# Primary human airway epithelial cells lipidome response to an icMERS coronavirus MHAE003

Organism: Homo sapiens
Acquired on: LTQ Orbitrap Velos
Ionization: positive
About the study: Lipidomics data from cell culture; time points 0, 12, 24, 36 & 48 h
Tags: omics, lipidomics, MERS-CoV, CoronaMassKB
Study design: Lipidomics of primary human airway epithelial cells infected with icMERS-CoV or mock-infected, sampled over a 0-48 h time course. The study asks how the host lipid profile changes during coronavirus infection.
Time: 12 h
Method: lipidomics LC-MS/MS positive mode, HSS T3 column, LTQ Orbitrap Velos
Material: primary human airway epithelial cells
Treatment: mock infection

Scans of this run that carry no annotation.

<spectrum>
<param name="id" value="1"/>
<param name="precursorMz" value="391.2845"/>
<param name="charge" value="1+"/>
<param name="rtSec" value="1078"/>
<mz_array>123.0766 135.0997 149.0862 153.1172 167.1322 251.2805 261.1020 263.2613 267.2569 269.3122 278.1668 279.2473 293.3328 308.3181 317.2512 334.3423 335.3961 363.3361</mz_array>
<intensity_array>7 5 97 7 18 9 24 4 4 4 5 100 4 5 7 7 10 6</intensity_array>
</spectrum>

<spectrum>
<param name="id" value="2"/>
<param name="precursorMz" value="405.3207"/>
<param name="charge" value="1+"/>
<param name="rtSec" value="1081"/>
<mz_array>251.2568 252.2438 279.1791 283.1951 303.2614 331.2520 333.3845 345.4049 347.3822 349.2933 362.3974 363.3160 369.4023 375.3843 387.4494 388.3640 389.3588 390.3842</mz_array>
<intensity_array>98 6 33 8 27 24 32 7 16 12 6 12 10 18 100 22 12 44</intensity_array>
</spectrum>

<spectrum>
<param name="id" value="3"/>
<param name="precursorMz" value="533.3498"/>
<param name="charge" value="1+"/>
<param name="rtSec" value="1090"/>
<mz_array>95.0860 99.0440 109.1014 123.1172 133.0860 176.9922 184.0726 195.0027 199.1326 255.2317 269.0400 339.2892 371.1611 379.2820 441.2376 459.2476 474.8711 515.2745</mz_array>
<intensity_array>3 3 3 3 8 47 6 100 15 7 10 48 5 7 23 7 5 10</intensity_array>
</spectrum>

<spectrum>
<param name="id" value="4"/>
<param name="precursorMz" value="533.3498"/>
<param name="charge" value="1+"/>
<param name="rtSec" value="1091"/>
<mz_array>195.0995 392.8436 436.9365 441.4655 459.5284 471.8605 473.5367 475.5168 476.4135 477.3271 487.5952 488.6973 501.5889 507.9883 514.6875 515.5266 516.6239 525.1292</mz_array>
<intensity_array>23 20 26 34 7 8 13 12 7 7 9 17 9 9 8 100 27 22</intensity_array>
</spectrum>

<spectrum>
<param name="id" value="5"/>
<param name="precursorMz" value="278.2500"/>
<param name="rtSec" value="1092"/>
<mz_array>94.9840 121.1320 123.1616 124.0714 127.1027 141.1515 152.1798 166.1807 168.1626 169.2069 178.1977 194.2183 207.2505 221.2580 237.2173 243.2060 260.2993 261.1036</mz_array>
<intensity_array>2 4 9 6 78 87 31 22 3 6 2 2 3 5 3 5 100 13</intensity_array>
</spectrum>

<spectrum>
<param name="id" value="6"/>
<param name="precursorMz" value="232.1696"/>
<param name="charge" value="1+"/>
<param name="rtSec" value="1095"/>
<mz_array>131.1630 147.1775 150.0137 169.1091 187.2360 188.2199 191.2161 214.2701 215.1663 215.8099</mz_array>
<intensity_array>5 4 9 6 7 4 3 100 54 10</intensity_array>
</spectrum>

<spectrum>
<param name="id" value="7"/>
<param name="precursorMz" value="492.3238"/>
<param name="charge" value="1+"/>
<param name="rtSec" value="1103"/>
<mz_array>379.4256 380.3809 381.3378 393.2334 394.0061 419.3658 433.4326 435.4707 437.4465 447.3134 448.4582 457.4896 461.4857 475.4990 476.4377 477.2968 484.4083 485.0846</mz_array>
<intensity_array>2 10 4 43 7 3 9 6 3 2 4 3 2 41 100 3 7 3</intensity_array>
</spectrum>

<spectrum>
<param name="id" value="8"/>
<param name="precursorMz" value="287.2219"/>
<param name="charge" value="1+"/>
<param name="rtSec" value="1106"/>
<mz_array>123.1569 127.0504 135.1540 137.1217 161.2119 175.2059 178.1885 187.2238 199.2448 213.2583 227.2794 231.2227 241.1737 244.2370 245.2936 246.2016 251.7384 270.3055</mz_array>
<intensity_array>10 5 22 8 7 30 5 5 5 8 39 71 23 5 100 6 10 20</intensity_array>
</spectrum>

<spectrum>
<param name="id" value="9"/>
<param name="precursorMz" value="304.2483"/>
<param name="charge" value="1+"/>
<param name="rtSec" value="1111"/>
<mz_array>149.1627 153.1373 154.1140 165.1021 173.0876 178.1950 179.0691 194.1326 199.2245 207.1953 215.2605 219.1652 222.2158 240.2501 247.7318 259.2748 263.1215 277.7795</mz_array>
<intensity_array>61 36 45 46 73 32 32 60 56 89 59 60 49 80 100 72 41 27</intensity_array>
</spectrum>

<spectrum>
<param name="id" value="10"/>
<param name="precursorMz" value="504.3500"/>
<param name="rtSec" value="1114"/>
<mz_array>256.2707 459.4484 486.5368 487.5242 495.9923 497.0111</mz_array>
<intensity_array>1 2 5 5 100 2</intensity_array>
</spectrum>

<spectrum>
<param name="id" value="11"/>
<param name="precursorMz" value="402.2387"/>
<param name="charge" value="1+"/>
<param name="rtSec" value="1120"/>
<mz_array>299.2471 300.3474 318.3497 321.2411 325.3188 328.4012 384.4319 385.3807</mz_array>
<intensity_array>4 5 100 8 4 5 59 24</intensity_array>
</spectrum>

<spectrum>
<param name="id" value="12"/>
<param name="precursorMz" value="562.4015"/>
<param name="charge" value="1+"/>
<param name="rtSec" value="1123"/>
<mz_array>433.3154 450.4873 454.8002 477.4378 495.8343 496.7598 502.5709 503.5990 504.6075 516.9960 517.6243 526.7472 530.6590 543.7896 544.6220 545.5889 553.4694 554.3270</mz_array>
<intensity_array>15 32 15 4 16 7 8 5 7 6 6 7 6 13 96 100 17 5</intensity_array>
</spectrum>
